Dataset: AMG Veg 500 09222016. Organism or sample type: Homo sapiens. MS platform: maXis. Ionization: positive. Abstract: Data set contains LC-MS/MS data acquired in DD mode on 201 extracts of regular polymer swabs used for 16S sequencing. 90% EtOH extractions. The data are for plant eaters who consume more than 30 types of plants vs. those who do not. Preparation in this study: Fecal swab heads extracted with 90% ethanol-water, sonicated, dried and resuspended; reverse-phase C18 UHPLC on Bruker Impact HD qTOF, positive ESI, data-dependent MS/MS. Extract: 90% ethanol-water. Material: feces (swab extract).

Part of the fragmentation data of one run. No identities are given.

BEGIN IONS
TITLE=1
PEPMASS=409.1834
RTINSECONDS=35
133.0818 17
136.0762 19
349.1788 95
407.1867 865
409.1815 999
END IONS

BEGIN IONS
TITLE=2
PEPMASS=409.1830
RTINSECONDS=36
115.1549 18
301.8120 15
349.1838 69
359.2522 15
407.1880 729
409.1826 999
END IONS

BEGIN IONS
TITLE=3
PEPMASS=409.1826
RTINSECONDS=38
349.1796 63
407.1878 840
409.1828 999
END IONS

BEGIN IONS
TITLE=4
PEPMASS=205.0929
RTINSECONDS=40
118.0683 53
128.9552 53
136.9750 43
143.0722 72
144.0792 96
146.0589 187
159.0898 107
179.0267 56
188.0702 547
205.0929 999
END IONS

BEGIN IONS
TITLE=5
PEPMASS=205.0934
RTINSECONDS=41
100.9912 100
118.0644 220
132.8789 112
139.0546 100
144.0842 148
146.0617 310
148.0558 182
159.9708 118
188.0710 999
205.0938 679
END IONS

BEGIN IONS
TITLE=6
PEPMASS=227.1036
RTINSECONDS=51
100.9932 199
117.9822 264
118.9422 160
146.9534 160
159.9711 212
163.0259 190
174.9917 156
183.0785 195
207.0527 385
227.1028 999
END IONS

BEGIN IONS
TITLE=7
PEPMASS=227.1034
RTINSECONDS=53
139.0528 130
161.0660 78
161.9702 130
163.0240 112
181.0393 127
181.9469 156
199.1855 98
205.0986 214
207.0510 159
227.1040 999
END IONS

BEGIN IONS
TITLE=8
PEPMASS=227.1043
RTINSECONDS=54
126.0921 81
137.9588 83
146.9614 154
161.0626 311
181.0387 197
189.0482 114
205.0912 121
207.0536 135
208.0704 73
227.1038 999
END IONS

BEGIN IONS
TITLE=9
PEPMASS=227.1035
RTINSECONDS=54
128.9479 43
135.0354 33
137.0122 44
161.0670 56
179.9807 69
204.0948 45
205.0898 138
207.0537 74
225.0631 42
227.1030 999
END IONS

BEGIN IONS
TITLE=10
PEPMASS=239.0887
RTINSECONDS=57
89.0593 98
97.0652 95
124.0182 95
170.9089 143
176.0136 98
203.1262 114
210.9231 90
215.0361 95
221.1387 90
239.0903 999
END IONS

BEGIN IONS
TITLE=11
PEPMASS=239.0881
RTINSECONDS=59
89.0599 300
133.0725 93
136.9512 93
167.0134 102
177.1121 91
178.9290 108
205.8812 79
206.9466 85
233.9230 150
239.0878 999
END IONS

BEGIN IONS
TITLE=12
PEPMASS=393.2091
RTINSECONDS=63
109.1089 63
149.0219 111
151.1202 57
171.1394 50
204.8928 54
327.1973 56
347.1935 52
391.1471 51
391.1896 125
393.2081 999
END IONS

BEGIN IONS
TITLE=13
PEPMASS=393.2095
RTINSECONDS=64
117.9144 43
145.0994 41
149.0269 44
195.0726 42
329.1838 41
347.1867 55
357.3480 47
367.0520 41
391.1978 285
393.2080 999
END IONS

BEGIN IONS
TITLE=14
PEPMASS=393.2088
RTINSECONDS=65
84.0462 31
149.0222 113
183.1063 28
305.9966 34
329.1757 36
347.1901 76
361.0860 28
391.1583 84
391.1956 258
393.2095 999
END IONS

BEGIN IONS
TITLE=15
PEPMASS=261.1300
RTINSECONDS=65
91.0583 138
130.9771 114
143.1155 150
179.1060 130
198.1837 110
205.0187 122
233.9426 102
243.0078 90
251.0784 145
261.1328 999
END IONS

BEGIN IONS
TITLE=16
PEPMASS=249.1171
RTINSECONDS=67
113.9633 80
145.1008 70
163.0265 137
165.0571 62
175.0316 65
176.9858 59
206.0334 72
208.9460 72
220.9387 77
249.1189 999
END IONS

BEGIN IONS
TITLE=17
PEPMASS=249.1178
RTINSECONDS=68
126.0453 102
174.0480 74
179.0263 139
181.0437 182
183.0758 114
201.9321 89
207.0508 83
233.0695 80
234.0712 117
249.1189 999
END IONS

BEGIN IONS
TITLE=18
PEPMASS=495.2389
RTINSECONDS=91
135.0413 32
208.8497 31
223.9733 30
313.2460 33
350.0717 36
365.0333 31
402.7530 32
426.0739 45
437.2409 252
495.2394 999
END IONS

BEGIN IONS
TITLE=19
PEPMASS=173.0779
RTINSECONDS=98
84.9587 245
97.9921 112
125.9592 112
142.9702 123
145.0783 270
148.9793 238
149.9347 180
150.0149 249
161.0834 191
173.0800 999
END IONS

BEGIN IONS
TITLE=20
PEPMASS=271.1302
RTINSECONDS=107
131.9964 126
132.9589 102
163.0278 111
207.0572 194
229.9576 102
233.0664 99
251.0784 182
253.1374 105
265.0215 176
271.1281 999
END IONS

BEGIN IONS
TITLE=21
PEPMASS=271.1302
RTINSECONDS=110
100.9857 51
145.0175 104
158.9948 50
181.0382 74
189.0457 68
207.0530 116
225.0618 51
251.0780 146
266.0620 51
271.1284 999
END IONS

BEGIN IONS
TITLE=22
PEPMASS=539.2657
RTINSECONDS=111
91.0545 19
189.0418 18
305.1617 21
314.8585 18
339.0310 20
481.2625 94
482.2664 40
499.3300 19
506.3590 17
539.2676 999
END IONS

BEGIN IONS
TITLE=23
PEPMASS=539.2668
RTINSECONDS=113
133.0888 27
177.1096 29
178.1170 25
270.1601 25
447.0110 24
462.0084 26
481.2627 149
482.2672 40
494.9185 23
539.2685 999
END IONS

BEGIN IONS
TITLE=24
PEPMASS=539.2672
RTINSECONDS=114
247.9359 27
256.2327 27
301.1476 33
305.9568 29
363.8358 28
454.3638 28
481.2635 127
482.2657 38
536.3260 28
539.2668 999
END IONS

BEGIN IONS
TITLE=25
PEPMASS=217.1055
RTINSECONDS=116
113.9628 99
133.0914 123
156.0738 92
159.1017 120
164.1938 41
172.9727 113
173.0783 168
194.9474 113
217.1052 999
END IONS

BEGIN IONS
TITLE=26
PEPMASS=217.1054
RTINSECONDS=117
86.0950 95
88.0778 87
132.9947 63
157.0853 75
176.9757 99
192.9461 107
198.0854 112
200.9855 85
205.0324 85
217.1038 999
END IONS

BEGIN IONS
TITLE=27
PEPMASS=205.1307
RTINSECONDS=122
164.1862 37
178.1191 149
178.9967 63
196.1292 70
205.1288 999
END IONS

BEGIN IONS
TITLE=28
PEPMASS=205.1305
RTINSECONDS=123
139.0507 113
149.9873 101
178.1027 135
178.1225 507
181.9545 274
182.0181 120
186.9563 107
191.9792 139
196.1315 227
205.1292 999
END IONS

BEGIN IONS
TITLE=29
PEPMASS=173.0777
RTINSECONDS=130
97.9897 78
122.0203 74
127.1045 78
131.9236 81
131.9403 71
149.9411 253
149.9985 85
150.0165 170
150.9443 76
173.0779 999
END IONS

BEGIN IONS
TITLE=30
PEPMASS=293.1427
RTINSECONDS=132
161.0654 277
174.0709 125
189.0387 112
193.1420 164
205.0916 171
207.0543 128
251.0803 153
271.1279 123
277.0930 190
293.1423 999
END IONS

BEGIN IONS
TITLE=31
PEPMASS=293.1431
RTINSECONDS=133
89.0604 191
151.9843 159
161.0634 432
193.1420 236
207.0549 495
233.0648 191
251.0794 288
271.1265 176
277.0964 189
293.1425 999
END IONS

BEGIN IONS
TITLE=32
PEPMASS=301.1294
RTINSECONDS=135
89.0594 436
147.0371 611
160.0429 311
182.0593 999
204.0703 727
205.0168 531
226.0822 401
249.0406 353
293.0650 404
301.1266 895
END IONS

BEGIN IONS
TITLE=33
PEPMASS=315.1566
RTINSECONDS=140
89.0577 81
145.0155 32
163.0260 44
181.0365 71
207.0531 181
233.0697 62
251.0793 155
277.0940 51
293.1441 41
315.1562 999
END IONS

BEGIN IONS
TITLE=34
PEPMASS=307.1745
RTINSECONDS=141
89.0597 999
91.0572 97
108.0733 102
117.0890 100
133.0829 723
144.0742 178
166.0852 316
219.1150 112
283.0263 131
283.1719 119
END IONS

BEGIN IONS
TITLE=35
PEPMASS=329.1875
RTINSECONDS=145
89.0596 999
102.0698 69
107.0724 106
133.0846 733
144.0777 450
166.0903 288
177.1110 256
199.0987 65
221.1377 183
283.1714 76
END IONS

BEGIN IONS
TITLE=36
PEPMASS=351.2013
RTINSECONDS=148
89.0606 999
133.0848 550
144.0777 198
166.0891 157
177.1131 198
188.1032 194
201.1112 63
217.0967 63
221.1337 95
283.1704 115
END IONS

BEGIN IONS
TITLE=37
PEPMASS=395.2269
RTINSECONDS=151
80.0538 94
89.0590 999
124.0825 74
133.0855 724
134.0907 73
144.0779 244
166.0916 170
177.1121 400
188.1009 96
221.1373 83
END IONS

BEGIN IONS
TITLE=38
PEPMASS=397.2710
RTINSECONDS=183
120.0452 66
125.0581 55
130.0783 57
143.1031 99
155.1171 66
233.1202 63
337.1580 58
337.1979 78
395.1720 283
397.2697 999
END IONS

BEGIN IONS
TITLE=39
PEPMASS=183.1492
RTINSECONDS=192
84.9610 100
85.0282 114
97.9712 71
141.9561 68
156.1406 999
159.9731 85
181.1227 50
END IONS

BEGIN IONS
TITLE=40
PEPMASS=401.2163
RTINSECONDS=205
105.0690 119
159.1161 105
161.1301 113
178.1334 83
201.1626 78
221.1516 93
237.1465 104
399.2641 75
399.3417 83
401.2121 999
END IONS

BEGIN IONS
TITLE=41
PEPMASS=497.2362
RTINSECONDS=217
133.0997 80
171.1378 86
175.1481 82
377.1942 84
435.2332 177
436.2464 59
437.2159 197
495.1262 57
495.2575 999
497.2364 994
END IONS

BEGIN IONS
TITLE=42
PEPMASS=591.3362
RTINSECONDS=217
89.0588 56
118.0844 31
131.0667 23
133.0845 26
171.1414 33
199.1704 36
269.2079 56
447.2105 41
589.3547 193
591.3360 999
END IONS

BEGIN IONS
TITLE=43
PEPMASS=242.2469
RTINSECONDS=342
105.0411 47
111.1229 64
116.1096 46
125.0962 32
168.1028 38
242.2466 999
END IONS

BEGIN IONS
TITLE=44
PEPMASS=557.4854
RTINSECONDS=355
89.0795 42
109.1244 29
133.1150 30
311.3609 161
312.3641 42
315.3728 26
319.2049 56
499.4683 45
555.5050 20
557.4846 999
END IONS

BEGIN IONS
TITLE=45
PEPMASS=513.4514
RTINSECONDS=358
89.0785 27
133.1158 27
166.1251 11
227.2503 9
231.1320 8
275.1708 58
311.3633 161
312.3642 18
455.4319 28
513.4514 999
END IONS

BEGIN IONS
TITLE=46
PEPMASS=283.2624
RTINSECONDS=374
89.0596 999
95.0738 576
99.0767 694
123.0846 796
136.1200 525
152.1029 711
153.1303 779
165.1654 711
245.1939 813
281.2965 610
END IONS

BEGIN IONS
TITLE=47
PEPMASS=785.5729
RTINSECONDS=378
89.0597 63
133.0852 112
171.1376 380
177.1103 47
227.2001 382
228.2042 81
255.2341 37
311.2943 999
312.2977 171
725.5408 68
END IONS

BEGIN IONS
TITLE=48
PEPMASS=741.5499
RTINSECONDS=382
89.0595 50
133.0856 77
171.1380 100
177.1114 60
227.2009 103
311.2946 999
312.2975 203
313.3005 30
681.5182 86
682.5210 38
END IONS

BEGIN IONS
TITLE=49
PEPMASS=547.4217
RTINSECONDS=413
143.1067 37
171.1375 810
172.1413 74
227.2000 999
228.2060 109
END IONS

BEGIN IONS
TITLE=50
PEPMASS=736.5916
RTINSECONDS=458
143.1064 99
199.1679 49
227.2002 468
228.2016 46
255.2316 65
283.2635 36
311.2937 116
367.3571 159
368.3593 35
736.5940 999
END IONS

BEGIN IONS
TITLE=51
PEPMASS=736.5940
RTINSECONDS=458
143.1063 227
199.1690 50
227.2010 526
228.2054 30
255.2327 93
283.2603 68
311.2932 170
312.2964 30
367.3535 126
736.5940 999
END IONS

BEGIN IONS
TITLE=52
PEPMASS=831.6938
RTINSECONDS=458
283.2629 999
284.2656 179
285.2740 21
311.2944 964
312.2962 197
827.5897 29
828.5907 25
END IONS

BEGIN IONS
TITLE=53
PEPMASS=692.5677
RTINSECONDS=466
143.1060 123
199.1703 49
227.2007 346
228.2040 108
255.2389 42
283.2653 74
311.2940 188
312.2969 29
552.5331 75
692.5687 999
END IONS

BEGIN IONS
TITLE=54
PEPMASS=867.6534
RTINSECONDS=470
98.9842 121
171.1378 64
199.1697 37
227.1999 999
228.2033 117
255.2313 980
256.2339 156
283.2606 24
311.2936 65
435.3603 24
END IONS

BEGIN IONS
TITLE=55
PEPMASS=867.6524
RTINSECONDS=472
98.9843 422
199.1694 175
227.2003 959
228.2042 149
255.2314 999
256.2344 186
267.1706 79
283.2625 256
284.2661 41
435.3607 96
END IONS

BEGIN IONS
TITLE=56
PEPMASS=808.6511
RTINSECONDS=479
171.1360 60
199.1674 46
227.1993 233
228.2028 35
255.2313 230
256.2359 28
283.2609 35
309.2815 16
311.2940 40
808.6512 999
END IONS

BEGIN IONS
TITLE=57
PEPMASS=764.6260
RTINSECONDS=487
199.1681 89
227.2008 165
228.2021 36
255.2328 152
256.2342 31
283.2628 30
309.2791 45
311.2929 32
762.6085 23
764.6271 999
END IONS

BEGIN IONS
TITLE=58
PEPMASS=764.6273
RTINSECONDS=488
199.1680 447
200.1733 69
227.2016 130
255.2306 119
283.2639 66
309.2786 274
310.2813 66
311.2929 100
762.6118 125
764.6275 999
END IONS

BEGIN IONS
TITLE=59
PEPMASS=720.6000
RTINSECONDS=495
227.2015 230
228.2047 40
255.2330 203
256.2350 33
283.2629 18
309.2746 26
311.2977 28
395.3920 23
577.5259 22
720.6007 999
END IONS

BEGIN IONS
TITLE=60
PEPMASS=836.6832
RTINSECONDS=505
227.2005 316
228.2031 48
255.2317 125
256.2306 38
283.2640 218
309.2780 93
311.2933 63
339.3270 43
832.7290 42
836.6824 999
END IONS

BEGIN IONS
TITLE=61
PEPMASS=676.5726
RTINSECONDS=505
97.0674 57
117.0916 62
118.0833 62
199.1674 72
227.1990 267
255.2318 270
309.2804 57
311.2939 103
674.5707 80
676.5735 999
END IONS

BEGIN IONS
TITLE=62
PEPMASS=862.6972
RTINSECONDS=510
227.1987 247
228.2032 44
283.2643 55
297.2745 26
309.2774 173
310.2802 42
311.2964 47
312.2953 26
427.3885 32
862.6990 999
END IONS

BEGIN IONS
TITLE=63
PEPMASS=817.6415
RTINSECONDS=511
227.2004 999
228.2037 144
309.2787 899
310.2803 207
311.2890 45
813.6057 216
814.6111 193
815.6179 53
END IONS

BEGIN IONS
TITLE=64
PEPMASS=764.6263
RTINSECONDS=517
199.1699 98
227.2001 999
228.2031 125
255.2314 371
256.2343 45
283.2627 979
284.2658 193
285.2684 22
311.2942 94
764.6257 563
END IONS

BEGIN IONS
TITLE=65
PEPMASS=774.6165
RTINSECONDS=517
227.1999 999
228.2035 138
309.2785 863
310.2821 157
311.2917 77
312.2963 24
770.5837 588
771.5874 373
772.5917 74
END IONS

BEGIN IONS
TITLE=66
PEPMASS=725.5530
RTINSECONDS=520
227.1985 14
228.2061 6
255.2307 10
256.2351 6
283.2611 14
284.2661 9
311.2916 11
725.5543 999
END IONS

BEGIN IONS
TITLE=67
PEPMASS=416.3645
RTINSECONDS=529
95.0853 41
150.0680 92
151.0749 645
152.0797 81
164.0837 26
177.0924 60
191.1064 87
205.1218 45
414.3892 48
416.3654 999
END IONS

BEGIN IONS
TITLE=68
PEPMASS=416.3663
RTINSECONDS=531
123.0783 94
150.0673 158
151.0755 893
152.0833 110
177.0870 124
178.0938 63
191.1058 254
205.1205 99
414.3819 77
416.3661 999
END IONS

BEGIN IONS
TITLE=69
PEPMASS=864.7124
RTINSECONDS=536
227.2012 98
255.2307 300
256.2358 47
283.2613 80
309.2778 174
310.2856 37
311.2951 96
312.2977 43
862.6993 133
864.7130 999
END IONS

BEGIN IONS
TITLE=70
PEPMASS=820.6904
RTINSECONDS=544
227.1987 76
255.2306 216
256.2336 46
283.2610 71
309.2776 125
310.2794 28
311.2916 61
312.2999 31
818.6571 66
820.6864 999
END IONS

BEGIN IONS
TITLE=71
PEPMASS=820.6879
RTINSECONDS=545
227.1988 115
255.2312 366
256.2355 38
283.2595 79
309.2793 228
310.2820 35
311.2965 132
312.3011 39
818.6683 189
820.6891 999
END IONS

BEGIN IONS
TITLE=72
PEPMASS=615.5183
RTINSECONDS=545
199.1703 137
200.1706 52
227.2012 999
228.2052 142
255.2289 280
256.2343 68
283.2635 946
284.2599 94
311.2944 146
357.2819 91
END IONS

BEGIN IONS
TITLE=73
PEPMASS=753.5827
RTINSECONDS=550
147.0467 5
228.1989 8
255.2315 14
256.2285 11
283.2674 22
311.2882 10
312.3013 8
553.4210 6
750.6393 6
753.5848 999
END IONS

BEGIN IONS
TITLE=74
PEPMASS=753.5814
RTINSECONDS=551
255.2309 9
256.2327 12
284.2672 6
309.2792 21
311.2927 14
312.2924 7
693.3477 6
749.6371 13
750.6333 6
753.5828 999
END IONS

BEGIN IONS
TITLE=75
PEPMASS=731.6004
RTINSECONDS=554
227.2001 999
228.2009 118
255.2312 958
256.2354 174
283.2633 849
284.2650 183
285.2712 46
311.2937 951
312.2970 115
313.3028 51
END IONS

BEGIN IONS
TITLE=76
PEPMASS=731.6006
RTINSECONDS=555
227.2005 853
228.2031 169
255.2311 484
256.2363 112
283.2627 530
284.2658 84
311.2930 999
312.2992 190
313.2966 23
END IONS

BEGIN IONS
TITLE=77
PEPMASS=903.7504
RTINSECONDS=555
283.2628 102
311.2938 999
312.2974 174
313.2991 24
END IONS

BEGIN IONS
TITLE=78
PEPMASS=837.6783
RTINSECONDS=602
117.0922 17
204.1562 9
283.2614 32
284.2674 20
285.2720 13
311.2911 58
312.3012 41
313.2951 13
553.4028 9
837.6786 999
END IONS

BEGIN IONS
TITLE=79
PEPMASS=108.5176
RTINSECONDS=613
85.0085 812
85.0540 500
95.9964 500
97.0160 999
106.0139 853
END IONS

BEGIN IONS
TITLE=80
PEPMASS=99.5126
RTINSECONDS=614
87.0047 160
88.0014 105
90.9457 81
92.9454 43
96.0098 188
97.0106 999
98.0092 271
END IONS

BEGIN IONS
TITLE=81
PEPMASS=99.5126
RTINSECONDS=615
78.0020 328
78.8712 123
87.0041 392
88.0068 254
89.9470 98
90.9485 101
95.9538 92
96.0081 463
97.0095 999
98.0053 70
END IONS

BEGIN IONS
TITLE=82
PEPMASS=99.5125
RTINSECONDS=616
74.9385 66
79.9970 66
87.0049 434
88.0056 372
90.9483 76
92.9540 57
96.0088 166
96.9227 51
97.0092 999
98.0075 189
END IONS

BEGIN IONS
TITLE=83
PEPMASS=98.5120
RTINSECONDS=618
78.0004 128
86.0074 337
87.0051 325
88.0048 84
88.0241 128
90.9476 119
91.0326 134
95.0105 103
96.0093 999
END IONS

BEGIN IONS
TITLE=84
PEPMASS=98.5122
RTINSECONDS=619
75.9551 96
87.0045 999
90.9444 124
95.0131 117
96.0100 265
96.0724 41
96.9720 76
97.0086 207
END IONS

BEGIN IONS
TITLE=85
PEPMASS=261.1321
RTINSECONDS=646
118.9176 137
121.1013 108
195.9770 90
218.9338 86
226.8898 309
226.9760 97
234.0172 115
241.8024 104
249.8974 97
261.1335 999
END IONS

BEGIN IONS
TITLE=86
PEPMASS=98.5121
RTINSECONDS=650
87.0053 648
95.0110 164
96.0091 999
END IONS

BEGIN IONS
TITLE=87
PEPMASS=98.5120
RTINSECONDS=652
77.0008 141
77.9984 145
86.9492 108
87.0046 999
90.9492 62
95.0107 182
96.0122 352
END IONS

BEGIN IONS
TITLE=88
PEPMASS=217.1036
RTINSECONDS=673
89.9637 137
97.0968 210
108.0969 60
151.9369 113
152.9427 44
187.9199 121
217.1044 999
END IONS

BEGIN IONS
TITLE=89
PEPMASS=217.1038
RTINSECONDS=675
92.8997 92
150.9633 81
164.9827 107
217.1041 999
END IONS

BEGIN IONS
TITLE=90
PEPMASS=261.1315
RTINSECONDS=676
133.0940 85
137.0616 46
138.0358 118
238.9548 89
259.0709 112
259.1134 72
261.1286 999
END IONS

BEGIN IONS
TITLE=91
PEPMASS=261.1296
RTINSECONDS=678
86.0346 76
100.0396 69
170.9961 83
218.9969 99
226.8880 64
228.8876 38
230.1107 43
244.8849 73
261.1307 999
END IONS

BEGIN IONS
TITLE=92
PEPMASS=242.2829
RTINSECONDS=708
99.1218 131
100.0849 125
127.1478 134
183.1184 86
236.8800 55
242.2819 999
END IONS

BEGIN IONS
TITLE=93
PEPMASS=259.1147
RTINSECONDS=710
165.9716 81
177.1496 63
225.8814 154
253.9031 158
259.1140 999
END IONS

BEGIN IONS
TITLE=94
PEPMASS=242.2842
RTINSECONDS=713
83.0885 88
85.1011 103
127.1479 80
155.1000 85
242.2814 999
END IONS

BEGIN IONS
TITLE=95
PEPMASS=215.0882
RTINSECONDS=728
155.0684 100
215.0866 999
END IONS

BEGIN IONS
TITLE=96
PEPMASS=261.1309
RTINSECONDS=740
167.8564 93
199.8618 71
244.1663 66
259.1108 74
261.1273 999
END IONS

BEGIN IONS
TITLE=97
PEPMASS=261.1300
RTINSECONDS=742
226.8970 144
237.8764 63
261.1326 999
END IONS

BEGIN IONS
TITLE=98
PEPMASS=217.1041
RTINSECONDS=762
131.9724 124
133.9271 228
151.9393 120
178.9906 116
198.9317 92
207.9765 124
217.1035 999
END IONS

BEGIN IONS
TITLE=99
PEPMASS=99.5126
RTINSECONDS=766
78.9996 111
87.0043 999
87.0822 71
88.0048 251
90.9483 88
96.0096 736
97.0092 755
98.0060 152
END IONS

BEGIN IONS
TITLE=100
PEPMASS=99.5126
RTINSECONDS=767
77.9985 61
87.0051 432
87.0479 64
87.8699 72
88.0045 127
92.9475 37
96.0092 668
96.0876 71
97.0095 999
98.0088 239
END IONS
